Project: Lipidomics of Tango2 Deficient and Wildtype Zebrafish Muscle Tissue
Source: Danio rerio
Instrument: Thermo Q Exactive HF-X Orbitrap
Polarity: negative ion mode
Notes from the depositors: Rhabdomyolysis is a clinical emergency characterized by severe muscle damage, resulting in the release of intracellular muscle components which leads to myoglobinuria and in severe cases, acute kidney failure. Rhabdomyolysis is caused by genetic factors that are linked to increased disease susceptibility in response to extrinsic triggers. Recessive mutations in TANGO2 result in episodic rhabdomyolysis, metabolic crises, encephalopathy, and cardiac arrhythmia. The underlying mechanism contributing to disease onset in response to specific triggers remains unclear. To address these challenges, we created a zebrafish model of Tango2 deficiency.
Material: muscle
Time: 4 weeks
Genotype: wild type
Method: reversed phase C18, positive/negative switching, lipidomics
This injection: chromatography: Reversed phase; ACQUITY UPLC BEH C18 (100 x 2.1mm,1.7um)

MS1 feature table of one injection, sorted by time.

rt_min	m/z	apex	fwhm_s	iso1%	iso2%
8.70	279.2332	5.4e5	11	-	-
8.70	938.5275	4.8e5	5	-	-
8.70	216.9829	4.5e5	72	-	-
8.73	767.4893	2.4e6	8	-	-
8.73	1594.0636	7.4e5	7	96	-
8.73	772.4925	7.2e5	5	-	-
8.75	1540.0432	2.3e6	8	104	72
8.75	856.5529	1.0e6	11	-	-
8.75	858.5663	7.8e5	8	52	-
8.75	391.0004	4.5e5	49	-	-
8.75	370.9935	4.1e5	9	-	-
8.77	828.4811	1.4e6	8	52	-
8.77	722.4787	9.0e5	21	-	-
8.77	778.5044	4.4e5	5	-	-
8.79	860.5467	2.6e6	9	50	-
8.79	750.5100	2.3e6	9	44	-
8.79	793.5074	1.6e6	9	52	-
8.79	521.4948	1.5e6	9	34	-
8.79	840.5578	1.5e6	9	44	-
8.79	878.5566	1.1e6	15	43	-
8.79	367.0184	4.2e5	8	-	-
8.81	1515.0337	3.6e5	8	-	-
8.81	325.1848	3.5e5	7	-	-
8.84	906.5317	1.1e6	26	-	-
8.84	628.0429	3.4e5	8	-	-
8.86	891.5540	1.4e6	8	-	-
8.86	431.1204	8.8e5	238	-	-
8.86	662.4786	5.3e5	8	-	-
8.86	778.5356	5.0e5	9	-	-
8.86	926.5298	4.0e5	7	-	-
8.88	864.5334	2.4e6	9	55	51
8.88	942.5524	1.4e6	9	92	-
8.88	782.5379	6.3e5	18	62	-
8.88	1697.0946	5.2e5	5	-	-
8.88	526.4489	4.6e5	7	-	-
8.88	823.0756	4.4e5	14	-	-
8.88	480.4432	3.9e5	5	-	-
8.88	481.0097	3.0e5	20	-	-
8.90	768.4989	2.3e6	8	-	-
8.90	1680.1281	2.2e6	7	62	36
